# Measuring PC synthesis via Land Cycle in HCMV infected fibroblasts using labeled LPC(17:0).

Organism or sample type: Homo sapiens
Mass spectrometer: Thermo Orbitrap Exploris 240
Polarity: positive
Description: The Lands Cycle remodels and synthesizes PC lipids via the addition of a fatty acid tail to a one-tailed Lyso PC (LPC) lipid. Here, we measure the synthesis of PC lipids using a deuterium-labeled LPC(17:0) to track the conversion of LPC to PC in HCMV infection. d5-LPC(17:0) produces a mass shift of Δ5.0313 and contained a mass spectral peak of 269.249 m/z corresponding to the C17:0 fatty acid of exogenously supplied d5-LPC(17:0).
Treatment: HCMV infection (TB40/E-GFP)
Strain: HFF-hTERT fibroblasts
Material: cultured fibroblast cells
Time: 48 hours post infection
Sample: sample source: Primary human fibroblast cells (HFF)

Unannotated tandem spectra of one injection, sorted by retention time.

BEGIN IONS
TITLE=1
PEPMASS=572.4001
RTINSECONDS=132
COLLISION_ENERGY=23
99.901 85
205.762 100
304.320 84
376.021 95
END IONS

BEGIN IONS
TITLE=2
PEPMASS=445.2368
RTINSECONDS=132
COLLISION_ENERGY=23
74.972 6
106.894 6
131.872 6
185.969 5
445.237 100
END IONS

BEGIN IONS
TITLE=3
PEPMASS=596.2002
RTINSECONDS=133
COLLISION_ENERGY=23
71.905 1
118.982 1
265.009 1
346.965 1
361.100 1
375.949 1
489.271 1
538.365 1
567.881 1
596.199 100
END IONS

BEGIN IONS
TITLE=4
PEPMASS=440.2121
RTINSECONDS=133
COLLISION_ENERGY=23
103.955 2
183.170 2
311.130 20
440.212 100
END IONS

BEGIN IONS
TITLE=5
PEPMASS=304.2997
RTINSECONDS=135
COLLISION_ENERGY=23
58.926 3
113.012 3
119.070 2
139.068 3
189.960 3
291.002 5
304.300 100
END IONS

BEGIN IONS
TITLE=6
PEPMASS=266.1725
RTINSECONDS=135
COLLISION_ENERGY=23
68.930 6
97.020 5
143.143 5
161.135 7
178.098 6
202.066 10
266.170 100
END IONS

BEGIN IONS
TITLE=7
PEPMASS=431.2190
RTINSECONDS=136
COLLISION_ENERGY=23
78.881 3
106.005 3
184.215 3
192.772 4
228.958 4
228.971 8
238.732 4
282.128 4
361.026 8
431.219 100
END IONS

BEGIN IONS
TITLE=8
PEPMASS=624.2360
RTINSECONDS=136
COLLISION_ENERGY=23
103.990 52
120.882 56
202.089 100
228.961 83
236.860 55
241.962 54
465.933 65
468.675 58
494.662 59
557.462 68
END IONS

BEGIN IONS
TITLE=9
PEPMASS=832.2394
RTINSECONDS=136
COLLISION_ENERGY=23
202.089 18
221.085 20
228.964 15
239.095 14
281.051 16
299.063 28
355.069 100
415.038 14
429.089 17
563.858 10
END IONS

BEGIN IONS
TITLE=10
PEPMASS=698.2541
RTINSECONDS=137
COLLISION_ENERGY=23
172.094 61
202.066 100
221.084 64
248.087 67
317.018 68
625.400 82
END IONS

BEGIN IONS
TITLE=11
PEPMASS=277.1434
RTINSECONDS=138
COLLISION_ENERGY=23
74.944 7
77.980 8
149.023 12
216.001 7
221.116 10
228.972 10
235.169 10
277.141 100
END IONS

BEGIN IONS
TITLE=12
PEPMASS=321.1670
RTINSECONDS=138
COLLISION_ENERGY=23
69.984 18
82.958 21
130.938 18
136.050 22
143.041 18
159.081 27
228.966 21
274.054 23
275.987 18
294.186 100
END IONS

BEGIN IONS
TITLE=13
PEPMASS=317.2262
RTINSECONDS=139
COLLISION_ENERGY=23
80.948 9
140.880 8
218.063 9
249.026 9
285.257 10
306.860 8
317.228 100
END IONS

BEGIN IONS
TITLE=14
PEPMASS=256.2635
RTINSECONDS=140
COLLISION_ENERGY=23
202.078 2
256.264 100
END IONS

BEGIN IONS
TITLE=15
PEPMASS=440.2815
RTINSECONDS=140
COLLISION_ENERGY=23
69.983 11
91.032 14
202.078 73
228.965 25
311.130 100
370.136 10
425.950 13
END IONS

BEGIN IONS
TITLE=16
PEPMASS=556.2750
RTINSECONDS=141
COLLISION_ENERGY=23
121.948 17
202.078 100
228.972 24
243.302 18
END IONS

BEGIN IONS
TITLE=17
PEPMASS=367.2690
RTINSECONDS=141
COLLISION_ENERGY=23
176.143 100
190.086 47
202.078 9
294.185 46
322.180 37
END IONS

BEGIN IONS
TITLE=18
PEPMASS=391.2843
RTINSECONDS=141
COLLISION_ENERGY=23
50.795 85
57.847 83
94.378 77
98.033 85
120.346 75
163.230 77
228.970 100
282.815 91
END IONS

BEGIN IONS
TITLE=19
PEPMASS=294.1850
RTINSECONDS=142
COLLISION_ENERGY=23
80.081 2
80.085 2
176.108 3
197.775 3
227.905 3
294.186 100
END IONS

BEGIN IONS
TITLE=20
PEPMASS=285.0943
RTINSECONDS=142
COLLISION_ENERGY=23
58.083 3
267.123 5
268.092 8
285.094 100
END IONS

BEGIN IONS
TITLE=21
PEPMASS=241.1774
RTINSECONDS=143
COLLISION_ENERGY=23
228.962 6
241.178 100
END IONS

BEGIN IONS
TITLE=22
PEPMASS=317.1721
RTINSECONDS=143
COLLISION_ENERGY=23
157.864 10
317.172 100
END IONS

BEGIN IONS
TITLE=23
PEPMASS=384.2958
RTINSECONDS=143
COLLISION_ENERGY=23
50.190 79
53.869 74
56.116 95
60.372 90
98.364 96
114.648 100
124.073 82
130.066 86
219.424 84
END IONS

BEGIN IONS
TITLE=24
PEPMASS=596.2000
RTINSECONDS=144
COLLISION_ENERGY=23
228.966 3
348.286 2
439.863 3
596.200 100
END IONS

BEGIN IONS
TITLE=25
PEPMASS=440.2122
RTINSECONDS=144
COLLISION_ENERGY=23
191.210 4
202.066 10
311.129 25
440.212 100
END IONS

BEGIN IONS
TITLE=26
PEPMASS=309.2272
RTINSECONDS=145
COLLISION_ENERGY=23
61.009 47
62.083 56
80.948 89
170.172 54
174.059 63
186.121 52
202.089 91
263.200 100
END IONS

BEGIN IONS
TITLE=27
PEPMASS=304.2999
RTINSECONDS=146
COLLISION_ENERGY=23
70.011 3
159.955 3
228.956 3
228.969 5
304.299 100
END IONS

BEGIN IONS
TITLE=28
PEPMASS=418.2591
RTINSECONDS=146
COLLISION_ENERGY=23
52.954 50
80.948 69
113.082 53
160.186 56
202.089 100
260.131 48
END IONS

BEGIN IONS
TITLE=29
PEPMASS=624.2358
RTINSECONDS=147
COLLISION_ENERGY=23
84.895 30
94.052 36
111.026 28
178.817 30
195.095 29
198.138 29
202.066 55
228.967 100
507.279 33
END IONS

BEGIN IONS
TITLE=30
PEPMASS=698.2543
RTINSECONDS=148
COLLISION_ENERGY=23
122.896 66
221.085 79
228.961 100
252.746 63
386.274 63
END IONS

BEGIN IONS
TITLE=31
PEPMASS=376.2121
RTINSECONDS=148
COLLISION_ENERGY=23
61.031 56
81.960 49
140.035 51
170.847 55
202.089 100
217.250 52
219.838 51
228.967 58
242.847 51
311.092 48
END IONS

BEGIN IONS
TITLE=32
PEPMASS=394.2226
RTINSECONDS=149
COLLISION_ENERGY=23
55.018 45
64.979 43
112.912 42
225.112 100
328.406 42
367.917 42
END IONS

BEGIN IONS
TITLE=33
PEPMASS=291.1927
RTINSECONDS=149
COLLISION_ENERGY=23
88.098 14
106.125 11
221.766 12
249.185 16
273.184 19
291.195 100
END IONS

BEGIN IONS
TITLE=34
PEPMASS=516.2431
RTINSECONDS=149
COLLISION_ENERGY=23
97.071 2
228.958 2
228.971 5
232.970 2
321.666 2
516.243 100
END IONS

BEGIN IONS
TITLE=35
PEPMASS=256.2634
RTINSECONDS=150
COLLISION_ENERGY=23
256.263 100
END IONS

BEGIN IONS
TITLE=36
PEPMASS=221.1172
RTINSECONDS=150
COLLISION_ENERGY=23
183.016 1
221.117 100
END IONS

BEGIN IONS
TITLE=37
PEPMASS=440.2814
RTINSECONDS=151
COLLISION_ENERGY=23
54.957 21
114.078 19
137.890 21
263.204 23
271.697 20
311.130 100
335.071 21
END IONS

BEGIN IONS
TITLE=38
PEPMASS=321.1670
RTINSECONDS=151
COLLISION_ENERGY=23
58.999 4
145.033 4
263.154 4
278.880 4
321.167 100
END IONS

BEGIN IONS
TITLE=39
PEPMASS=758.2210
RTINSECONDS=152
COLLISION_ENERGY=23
80.948 13
221.085 22
239.095 27
281.050 37
299.062 100
355.069 49
359.028 38
415.037 53
429.088 79
503.107 69
END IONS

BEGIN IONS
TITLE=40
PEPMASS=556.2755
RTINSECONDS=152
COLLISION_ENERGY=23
77.998 82
88.979 82
113.013 79
133.153 92
222.809 75
228.966 91
321.993 100
494.037 85
546.089 78
END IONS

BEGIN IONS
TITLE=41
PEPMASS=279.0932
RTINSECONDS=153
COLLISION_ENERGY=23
65.896 6
73.098 6
241.815 6
255.136 7
279.093 100
END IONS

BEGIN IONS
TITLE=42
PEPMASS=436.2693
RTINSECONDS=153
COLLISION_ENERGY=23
76.096 54
162.006 47
202.066 100
228.964 69
239.879 51
290.970 50
397.862 51
END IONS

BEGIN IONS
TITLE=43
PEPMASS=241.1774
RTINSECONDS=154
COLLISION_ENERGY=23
64.937 4
75.107 4
186.802 4
241.178 100
END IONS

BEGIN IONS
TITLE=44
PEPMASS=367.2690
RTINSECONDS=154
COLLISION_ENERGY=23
176.143 100
190.086 45
294.185 42
322.180 39
END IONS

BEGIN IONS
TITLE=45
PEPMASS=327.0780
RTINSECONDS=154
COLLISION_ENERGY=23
65.933 5
126.072 5
256.821 6
259.108 5
327.078 100
END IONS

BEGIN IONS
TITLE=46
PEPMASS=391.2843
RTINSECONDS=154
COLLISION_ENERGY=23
124.066 100
297.755 97
END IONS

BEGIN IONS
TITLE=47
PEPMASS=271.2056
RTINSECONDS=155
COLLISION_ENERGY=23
84.892 4
91.948 5
96.963 4
97.860 6
192.151 4
202.078 35
228.969 7
229.193 5
242.916 4
271.206 100
END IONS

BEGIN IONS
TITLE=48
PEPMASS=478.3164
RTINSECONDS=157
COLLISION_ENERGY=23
57.967 16
94.109 16
113.083 16
202.078 100
203.082 21
228.969 22
END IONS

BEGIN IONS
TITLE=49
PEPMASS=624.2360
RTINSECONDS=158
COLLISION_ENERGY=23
78.048 47
79.939 41
82.079 43
88.075 46
115.075 43
228.964 100
313.134 49
409.350 53
421.507 48
498.261 44
END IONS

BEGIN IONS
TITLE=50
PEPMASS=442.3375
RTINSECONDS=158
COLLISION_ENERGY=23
100.952 71
105.043 83
105.098 69
137.062 90
160.935 72
164.107 100
182.999 79
316.137 87
381.276 80
405.271 71
END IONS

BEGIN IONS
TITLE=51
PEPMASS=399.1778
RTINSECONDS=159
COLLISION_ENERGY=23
66.055 2
82.991 2
97.093 2
162.998 2
228.965 6
330.837 3
399.177 100
END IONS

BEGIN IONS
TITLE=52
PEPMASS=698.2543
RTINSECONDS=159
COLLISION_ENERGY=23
115.916 24
137.141 32
221.084 39
228.968 100
239.094 48
284.075 28
321.238 30
369.120 36
END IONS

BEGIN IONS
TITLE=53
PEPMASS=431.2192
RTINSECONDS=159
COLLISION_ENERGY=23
80.948 5
86.965 5
122.007 6
202.066 10
349.408 6
361.028 6
431.219 100
END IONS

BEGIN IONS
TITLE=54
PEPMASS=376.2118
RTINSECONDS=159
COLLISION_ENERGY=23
65.055 61
74.952 56
99.918 64
111.097 63
155.979 66
228.968 100
END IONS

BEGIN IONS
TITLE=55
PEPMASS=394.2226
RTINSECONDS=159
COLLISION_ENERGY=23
69.949 29
79.969 27
163.130 31
225.112 100
228.968 48
END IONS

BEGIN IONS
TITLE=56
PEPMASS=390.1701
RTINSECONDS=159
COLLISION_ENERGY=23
144.126 92
166.918 74
228.959 92
228.971 100
268.097 93
END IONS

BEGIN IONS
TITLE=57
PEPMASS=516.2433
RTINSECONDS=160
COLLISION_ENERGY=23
80.892 1
130.874 1
160.211 1
197.922 1
228.969 2
458.091 1
512.251 1
516.243 100
END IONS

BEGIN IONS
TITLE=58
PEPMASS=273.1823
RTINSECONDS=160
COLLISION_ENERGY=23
83.897 5
273.184 100
END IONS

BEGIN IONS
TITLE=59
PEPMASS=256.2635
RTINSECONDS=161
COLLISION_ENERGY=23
256.263 100
END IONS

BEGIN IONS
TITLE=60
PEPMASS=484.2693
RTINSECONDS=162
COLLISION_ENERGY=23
63.750 39
68.256 40
90.256 39
95.210 39
107.367 45
213.406 41
228.961 61
347.172 40
373.555 41
484.276 100
END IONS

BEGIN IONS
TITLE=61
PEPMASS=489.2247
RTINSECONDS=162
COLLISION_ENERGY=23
60.961 5
129.827 6
211.781 6
215.890 6
346.753 6
365.110 6
431.676 6
465.155 5
489.222 100
END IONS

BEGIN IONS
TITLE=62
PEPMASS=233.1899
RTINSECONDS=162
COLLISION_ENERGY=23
141.990 6
188.924 6
190.124 5
200.857 6
215.179 13
228.961 7
228.974 6
233.190 100
END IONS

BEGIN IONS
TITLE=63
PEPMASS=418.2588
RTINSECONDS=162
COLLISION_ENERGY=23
75.067 100
80.948 90
104.128 89
177.195 87
END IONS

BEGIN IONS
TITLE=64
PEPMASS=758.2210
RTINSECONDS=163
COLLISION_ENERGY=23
80.948 13
221.085 20
239.095 28
281.051 47
299.061 100
355.070 48
359.027 39
415.036 54
429.088 62
503.106 60
END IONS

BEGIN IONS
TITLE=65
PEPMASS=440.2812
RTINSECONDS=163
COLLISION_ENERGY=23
228.959 89
258.932 99
427.352 100
END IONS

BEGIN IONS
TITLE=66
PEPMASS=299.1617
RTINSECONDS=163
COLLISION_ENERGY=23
178.229 17
202.066 33
225.126 22
299.164 100
END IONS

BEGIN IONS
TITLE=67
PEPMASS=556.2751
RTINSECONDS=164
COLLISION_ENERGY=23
84.003 82
134.086 85
148.879 88
269.010 92
319.812 85
517.602 91
533.365 100
END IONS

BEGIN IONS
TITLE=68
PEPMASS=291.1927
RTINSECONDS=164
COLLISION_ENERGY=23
228.966 17
291.196 100
END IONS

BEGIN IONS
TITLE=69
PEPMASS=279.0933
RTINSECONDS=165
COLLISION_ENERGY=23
50.022 5
70.930 5
178.859 5
279.093 100
END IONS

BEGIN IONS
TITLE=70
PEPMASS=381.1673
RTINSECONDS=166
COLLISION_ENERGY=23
225.044 7
283.815 8
381.170 100
END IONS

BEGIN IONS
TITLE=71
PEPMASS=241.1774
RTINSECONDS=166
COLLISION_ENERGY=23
95.897 6
135.037 5
164.937 6
182.806 5
183.784 5
228.963 5
241.178 100
END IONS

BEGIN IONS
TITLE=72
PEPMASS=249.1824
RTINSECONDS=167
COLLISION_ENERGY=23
98.059 2
126.889 2
149.820 2
249.184 100
END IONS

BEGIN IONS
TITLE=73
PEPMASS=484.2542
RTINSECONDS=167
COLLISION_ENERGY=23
57.045 47
197.912 61
202.089 100
246.859 44
437.939 55
445.101 59
END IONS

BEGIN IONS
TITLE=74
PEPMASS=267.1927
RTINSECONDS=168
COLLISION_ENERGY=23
63.010 19
107.049 38
122.986 15
129.151 14
267.195 100
END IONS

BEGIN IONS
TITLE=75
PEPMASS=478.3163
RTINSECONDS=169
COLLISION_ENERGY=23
59.043 95
80.876 100
105.966 98
156.158 96
190.010 92
278.831 94
END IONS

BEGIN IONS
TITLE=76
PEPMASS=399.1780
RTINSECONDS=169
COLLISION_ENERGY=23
56.998 3
90.885 3
223.111 3
228.963 5
228.975 3
299.161 4
399.178 100
END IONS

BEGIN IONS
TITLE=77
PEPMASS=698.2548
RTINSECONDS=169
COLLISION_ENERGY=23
118.099 47
146.919 62
180.077 50
222.872 52
228.968 100
229.026 48
293.238 51
295.105 81
424.087 67
END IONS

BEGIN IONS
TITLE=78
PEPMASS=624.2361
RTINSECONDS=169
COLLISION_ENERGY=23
128.133 88
158.924 95
159.803 91
164.849 80
417.333 91
418.003 100
END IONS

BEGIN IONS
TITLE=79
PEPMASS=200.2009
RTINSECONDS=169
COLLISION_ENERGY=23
88.076 1
200.201 100
END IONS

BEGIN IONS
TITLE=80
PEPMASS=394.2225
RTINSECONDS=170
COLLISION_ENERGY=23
60.909 43
62.915 46
80.948 45
176.170 46
202.089 90
228.959 100
258.198 47
304.031 46
309.753 45
385.337 53
END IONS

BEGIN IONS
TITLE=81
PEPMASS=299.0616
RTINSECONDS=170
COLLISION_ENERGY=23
86.995 20
124.018 20
160.891 18
167.056 19
188.080 19
202.077 100
225.128 41
228.967 34
299.062 25
END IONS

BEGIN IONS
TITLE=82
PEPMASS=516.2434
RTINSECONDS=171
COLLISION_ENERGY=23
105.939 1
202.078 3
228.965 1
339.718 1
347.028 1
351.059 1
513.613 1
516.243 100
END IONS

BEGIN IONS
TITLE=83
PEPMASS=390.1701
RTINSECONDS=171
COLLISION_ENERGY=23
61.934 15
129.024 18
202.078 100
203.082 23
222.774 15
268.096 16
300.979 15
END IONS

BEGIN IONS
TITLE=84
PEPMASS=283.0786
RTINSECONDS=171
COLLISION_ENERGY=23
116.054 3
182.989 3
202.078 15
241.069 6
283.079 100
END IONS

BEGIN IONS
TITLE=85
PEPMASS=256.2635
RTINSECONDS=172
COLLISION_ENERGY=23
202.078 1
256.263 100
END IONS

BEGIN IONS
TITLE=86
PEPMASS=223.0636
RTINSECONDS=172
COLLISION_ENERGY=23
154.069 10
166.203 9
202.078 54
223.064 100
END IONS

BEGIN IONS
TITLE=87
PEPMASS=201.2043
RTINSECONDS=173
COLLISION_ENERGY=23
62.944 1
70.048 1
88.986 1
97.014 1
201.204 100
END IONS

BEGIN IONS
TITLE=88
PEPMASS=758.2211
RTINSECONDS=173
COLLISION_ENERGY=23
149.045 15
167.055 15
239.095 27
281.050 32
299.062 100
355.070 55
359.029 55
415.036 50
429.088 64
503.107 60
END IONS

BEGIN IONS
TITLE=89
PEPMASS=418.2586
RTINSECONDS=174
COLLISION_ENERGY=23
72.084 80
81.100 88
104.015 77
104.118 100
118.842 86
215.852 96
233.917 89
END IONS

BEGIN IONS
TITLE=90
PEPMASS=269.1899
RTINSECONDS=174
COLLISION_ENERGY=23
247.996 5
269.190 100
END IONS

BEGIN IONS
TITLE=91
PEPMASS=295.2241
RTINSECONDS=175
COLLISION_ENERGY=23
54.036 13
96.982 11
224.100 11
241.902 11
295.225 100
END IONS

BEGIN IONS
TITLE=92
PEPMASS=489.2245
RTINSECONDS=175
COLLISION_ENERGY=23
84.033 5
108.859 5
117.136 6
202.066 13
327.364 5
443.428 5
489.225 100
END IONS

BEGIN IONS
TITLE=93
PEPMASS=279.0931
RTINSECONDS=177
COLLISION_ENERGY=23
270.062 5
279.093 100
END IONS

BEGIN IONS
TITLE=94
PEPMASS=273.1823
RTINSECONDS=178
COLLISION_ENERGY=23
99.071 8
131.958 8
273.183 100
END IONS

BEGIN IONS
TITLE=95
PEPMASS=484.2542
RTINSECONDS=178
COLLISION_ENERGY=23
69.013 78
132.131 63
228.966 100
352.371 79
364.069 58
END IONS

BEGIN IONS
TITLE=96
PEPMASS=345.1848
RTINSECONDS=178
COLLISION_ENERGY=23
208.986 97
218.088 90
279.909 83
299.039 100
321.971 93
END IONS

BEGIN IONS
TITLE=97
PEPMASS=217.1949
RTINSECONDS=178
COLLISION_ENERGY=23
155.095 5
217.195 100
END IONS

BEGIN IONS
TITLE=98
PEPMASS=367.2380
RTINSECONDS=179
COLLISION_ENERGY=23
66.975 16
109.943 19
176.144 49
183.785 18
202.089 31
294.185 29
367.242 100
END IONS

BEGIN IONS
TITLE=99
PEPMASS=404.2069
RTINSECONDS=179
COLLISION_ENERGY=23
52.275 100
69.850 83
71.033 85
141.047 81
164.118 89
175.271 96
273.411 93
321.463 89
348.435 91
END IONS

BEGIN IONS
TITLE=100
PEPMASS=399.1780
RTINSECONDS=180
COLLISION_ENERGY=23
60.911 2
117.928 2
193.979 2
228.962 6
292.132 2
354.412 3
394.998 2
399.178 100
END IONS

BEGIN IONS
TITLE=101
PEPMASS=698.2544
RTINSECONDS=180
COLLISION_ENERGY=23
100.964 88
228.964 100
299.064 99
326.732 99
END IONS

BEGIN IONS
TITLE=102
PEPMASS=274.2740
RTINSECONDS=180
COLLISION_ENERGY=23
116.088 5
274.274 100
END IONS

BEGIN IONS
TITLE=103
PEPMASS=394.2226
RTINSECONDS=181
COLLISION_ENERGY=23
57.054 70
141.836 70
141.843 68
228.961 100
END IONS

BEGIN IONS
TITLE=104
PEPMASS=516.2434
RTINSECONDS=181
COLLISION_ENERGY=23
105.874 1
160.954 1
176.838 1
218.034 1
228.960 1
337.019 1
474.149 1
516.243 100
END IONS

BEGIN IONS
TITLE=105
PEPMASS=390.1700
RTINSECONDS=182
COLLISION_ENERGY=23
80.948 83
88.978 61
114.933 55
130.863 52
172.091 52
195.252 50
228.959 100
228.972 85
END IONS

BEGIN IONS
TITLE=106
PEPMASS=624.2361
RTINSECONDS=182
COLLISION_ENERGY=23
81.048 61
107.063 59
169.141 57
179.976 61
223.874 64
228.964 100
260.734 58
327.211 59
502.975 62
536.967 63
END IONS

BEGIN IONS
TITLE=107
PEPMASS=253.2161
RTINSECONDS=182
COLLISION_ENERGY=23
83.935 26
83.939 29
161.027 30
166.808 32
228.964 37
253.216 100
END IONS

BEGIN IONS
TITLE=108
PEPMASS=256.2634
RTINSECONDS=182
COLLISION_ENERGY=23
256.263 100
END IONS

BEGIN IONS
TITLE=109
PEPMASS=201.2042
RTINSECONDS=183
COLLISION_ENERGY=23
63.050 1
201.204 100
END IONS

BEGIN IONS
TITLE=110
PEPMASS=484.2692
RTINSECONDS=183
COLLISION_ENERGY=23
130.980 28
228.966 100
235.972 28
406.731 36
484.274 63
END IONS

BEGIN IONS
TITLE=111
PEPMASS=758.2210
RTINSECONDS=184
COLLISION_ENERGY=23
202.089 12
221.085 18
239.095 13
281.051 35
299.062 100
355.070 35
359.028 31
415.037 36
429.089 57
503.108 55
END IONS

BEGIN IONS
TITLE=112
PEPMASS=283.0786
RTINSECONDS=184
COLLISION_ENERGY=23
172.910 4
180.029 6
240.083 4
241.069 5
283.079 100
END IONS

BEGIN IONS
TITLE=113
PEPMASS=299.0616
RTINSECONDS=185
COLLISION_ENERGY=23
228.961 100
282.994 80
END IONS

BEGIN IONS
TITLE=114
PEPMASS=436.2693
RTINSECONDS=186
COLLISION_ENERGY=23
71.958 59
88.978 60
97.938 50
98.132 57
131.873 50
202.089 100
310.967 50
314.204 53
END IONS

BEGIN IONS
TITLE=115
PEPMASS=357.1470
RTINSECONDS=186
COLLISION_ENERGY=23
73.047 16
91.057 13
110.940 8
163.022 7
287.006 26
357.146 100
END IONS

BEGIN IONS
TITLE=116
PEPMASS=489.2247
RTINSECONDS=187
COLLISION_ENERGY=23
100.015 6
107.000 5
202.078 25
228.962 9
241.932 5
246.299 6
301.238 6
489.225 100
END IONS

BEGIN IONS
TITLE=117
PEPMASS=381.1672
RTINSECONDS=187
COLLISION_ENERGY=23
63.931 8
114.102 7
120.041 6
202.078 32
228.970 14
381.168 100
END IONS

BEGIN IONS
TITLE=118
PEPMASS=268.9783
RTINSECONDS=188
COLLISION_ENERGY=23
50.989 13
98.936 14
137.832 15
202.078 100
227.144 17
255.070 14
END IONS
